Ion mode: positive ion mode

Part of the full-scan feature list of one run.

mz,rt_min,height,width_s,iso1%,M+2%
130.965,2.11,8.2e1,12,-,-
158.000,2.13,8.1e1,22,-,-
186.955,2.13,5.0e1,14,-,-
158.960,2.17,1.4e2,29,-,-
128.950,2.17,5.4e1,32,-,-
210.073,2.17,5.2e1,3,-,-
124.038,2.19,1.2e2,2,-,-
291.078,2.19,6.2e1,3,-,-
286.087,2.19,4.0e1,2,-,-
332.053,2.22,9.0e1,6,-,-
1144.102,2.22,8.4e1,5,-,-
1840.217,2.22,6.7e1,4,84,64
1057.201,2.22,4.3e1,4,-,-
931.055,2.22,8.2e1,5,-,-
1468.168,2.22,7.7e1,4,88,66
1224.141,2.22,6.5e1,4,-,-
1510.216,2.22,6.0e1,4,-,-
1466.156,2.22,5.8e1,4,-,-
1706.317,2.22,5.7e1,3,-,-
1640.757,2.22,5.0e1,4,103,-
1573.149,2.22,4.9e1,4,-,-
1561.283,2.22,4.4e1,3,-,-
771.129,2.22,4.1e1,5,-,-
1974.304,2.22,3.8e1,2,-,-
785.056,2.22,3.7e1,3,-,-
1946.214,2.22,3.6e1,3,-,-
587.186,2.23,1.2e2,3,26,-
1866.256,2.23,1.1e2,3,78,88
145.049,2.23,9.4e1,5,-,-
456.146,2.23,6.3e1,4,-,-
1466.173,2.23,6.1e1,5,-,-
1517.158,2.23,5.8e1,4,-,-
1546.124,2.23,5.7e1,4,-,-
1747.809,2.23,5.3e1,3,58,-
1787.768,2.23,5.3e1,4,-,-
1828.265,2.23,4.6e1,3,-,-
1883.273,2.23,4.6e1,3,93,69
1200.109,2.23,4.6e1,3,-,-
1870.245,2.23,4.5e1,2,-,-
1437.190,2.23,4.1e1,5,-,-
1828.767,2.23,3.8e1,3,-,-
1497.188,2.23,3.8e1,3,55,-
1920.178,2.23,3.7e1,3,-,-
1454.717,2.23,3.4e1,2,-,-
1095.116,2.24,1.4e2,5,-,-
1786.294,2.24,1.3e2,3,98,101
1137.172,2.24,7.2e1,4,-,-
276.086,2.24,5.8e1,4,-,-
1548.123,2.24,5.8e1,4,96,44
1430.276,2.24,5.3e1,3,65,56
1512.222,2.24,5.0e1,3,-,-
1334.289,2.24,3.5e1,3,84,-
705.099,2.25,9.8e1,6,30,-
1467.155,2.25,9.6e1,4,-,-
851.096,2.25,4.9e1,5,-,-
1146.096,2.25,4.6e1,5,-,-
932.056,2.25,4.2e1,6,-,-
1078.150,2.25,3.6e1,5,-,-
689.098,2.26,1.2e2,3,-,-
1093.112,2.26,7.7e1,5,-,-
764.124,2.26,5.1e1,6,-,-
316.081,2.26,4.3e1,7,-,-
721.063,2.27,1.3e2,7,42,34
1064.161,2.27,7.7e1,4,38,-
380.992,2.27,3.6e1,7,-,-
315.996,2.27,1.4e2,8,-,-
590.023,2.27,1.3e2,6,-,-
720.056,2.27,9.6e1,6,-,-
479.054,2.27,4.4e1,6,-,-
426.961,2.28,5.9e1,3,-,-
316.076,2.28,4.4e1,6,-,-
318.054,2.29,1.2e2,4,19,-
349.012,2.29,4.7e1,4,-,-
350.014,2.29,3.6e1,5,-,-
323.057,2.30,3.8e1,6,-,-
426.970,2.30,3.7e1,4,-,-
286.136,2.33,4.5e1,2,-,-
178.123,2.34,7.6e1,2,-,-
224.076,2.35,9.1e1,3,-,-
130.963,2.35,4.9e1,6,16,-
386.121,2.36,1.3e2,3,-,-
174.094,2.36,7.9e1,2,-,-
439.033,2.36,7.1e1,2,-,-
111.018,2.36,3.5e1,5,-,-
151.077,2.38,3.8e1,3,-,-
191.031,2.41,7.6e1,4,-,-
208.056,2.41,4.8e1,3,-,-
508.144,2.42,6.1e1,3,-,-
211.077,2.43,1.2e2,2,-,-
357.999,2.44,5.5e1,3,-,-
125.022,2.45,7.3e1,2,-,-
102.012,2.45,3.5e1,15,-,-
138.056,2.46,5.9e1,2,-,-
111.044,2.46,4.5e1,2,-,-
128.952,2.47,5.9e1,5,-,-
111.019,2.49,4.2e1,6,-,-
141.957,2.50,1.0e2,13,-,-
186.955,2.50,5.4e1,12,-,-
130.008,2.50,3.7e1,3,-,-
508.141,2.51,6.0e1,2,-,-
127.038,2.52,7.6e1,4,-,-
299.909,2.53,3.9e1,4,-,-
868.988,2.54,9.5e1,2,-,-
886.018,2.54,8.4e1,2,-,-
626.003,2.54,6.5e1,3,-,-
870.993,2.54,5.9e1,3,28,-
465.951,2.54,5.7e1,4,-,-
168.030,2.54,4.3e1,3,-,-
314.943,2.54,4.1e1,4,-,-
408.040,2.55,8.5e1,3,-,-
445.986,2.55,4.3e1,4,13,-
350.063,2.55,3.5e1,4,-,-
344.078,2.56,4.3e1,7,-,-
167.086,2.57,1.0e2,2,-,-
158.079,2.64,1.2e2,5,11,-
687.073,2.65,1.4e2,3,-,-
1002.150,2.65,9.5e1,2,81,-
973.188,2.65,5.6e1,3,-,-
412.025,2.65,5.4e1,3,-,-
532.037,2.65,4.8e1,3,-,-
358.089,2.65,3.4e1,4,-,-
137.019,2.66,1.0e2,4,-,-
195.120,2.66,6.5e1,4,-,-
590.049,2.66,1.0e2,3,-,-
710.194,2.66,1.0e2,3,-,-
561.093,2.66,5.7e1,3,-,-
162.052,2.67,3.9e1,3,-,-
186.953,2.70,6.0e1,17,-,-
158.001,2.71,8.2e1,13,-,-
141.957,2.71,9.1e1,16,-,-
128.950,2.71,7.3e1,17,-,-
228.050,2.74,4.2e1,4,-,-
282.973,2.75,7.9e1,4,-,-
130.006,2.75,5.2e1,14,-,-
637.188,2.76,7.7e1,3,-,-
174.965,2.82,4.6e1,5,-,-
793.096,2.82,1.5e2,2,80,42
983.149,2.82,5.0e1,3,-,-
1014.099,2.82,5.0e1,2,-,-
314.005,2.82,4.1e1,2,-,-
170.096,2.83,9.9e1,3,-,-
171.105,2.83,5.1e1,2,-,-
518.047,2.83,4.8e1,3,-,-
292.010,2.83,4.6e1,3,-,-
533.010,2.83,3.6e1,4,-,-
355.106,2.87,5.0e1,3,-,-
308.111,2.93,1.2e2,3,-,-
362.028,2.93,9.7e1,3,-,-
332.069,2.93,8.2e1,3,-,-
440.984,2.93,4.2e1,3,-,-
710.196,2.93,4.1e1,3,33,15
290.105,2.93,4.1e1,3,-,-
454.117,2.94,4.5e1,3,-,-
570.092,2.94,3.8e1,4,-,-
353.128,2.95,3.7e1,3,-,-
102.012,2.96,4.9e1,27,-,-
435.013,2.99,5.6e1,3,-,-
285.994,2.99,5.1e1,3,-,-
158.000,3.02,1.0e2,37,-,-
310.156,3.02,9.6e1,4,42,-
130.966,3.02,7.5e1,32,-,-
239.148,3.02,6.9e1,2,-,-
186.956,3.03,6.1e1,20,-,-
298.085,3.06,5.4e1,3,-,-
324.087,3.09,1.4e2,3,-,-
446.013,3.09,1.2e2,4,-,-
162.038,3.09,1.1e2,3,-,-
132.045,3.09,7.3e1,3,-,-
477.973,3.09,6.2e1,3,-,-
196.045,3.09,5.3e1,3,-,-
268.101,3.10,4.5e1,3,-,-
334.031,3.15,1.2e2,3,-,-
349.101,3.15,5.1e1,3,-,-
128.950,3.15,7.4e1,28,-,-
117.089,3.15,3.7e1,3,-,-
113.962,3.20,1.5e2,48,-,-
594.194,3.20,1.2e2,13,-,-
192.036,3.23,6.0e1,2,-,-
269.099,3.26,4.1e1,3,-,-
595.201,3.26,3.9e1,13,-,-
131.046,3.27,3.7e1,2,-,-
195.064,3.27,3.3e1,3,-,-
186.954,3.28,5.9e1,12,-,-
111.018,3.28,4.6e1,46,-,-
307.163,3.30,3.6e1,4,-,-
433.143,3.31,4.6e1,9,-,-
549.027,3.33,8.7e1,4,-,-
552.029,3.33,3.9e1,3,-,-
550.024,3.34,1.2e2,4,-,-
436.140,3.34,6.7e1,3,-,-
748.136,3.34,4.9e1,3,-,-
396.132,3.34,4.1e1,4,-,-
1025.167,3.34,3.4e1,3,-,-
138.126,3.35,1.0e2,3,-,-
925.256,3.35,9.0e1,3,-,-
306.024,3.35,5.7e1,4,-,-
998.091,3.35,4.8e1,3,-,-
516.090,3.35,3.8e1,3,-,-
942.164,3.36,1.1e2,2,-,-
204.121,3.36,9.3e1,3,-,-
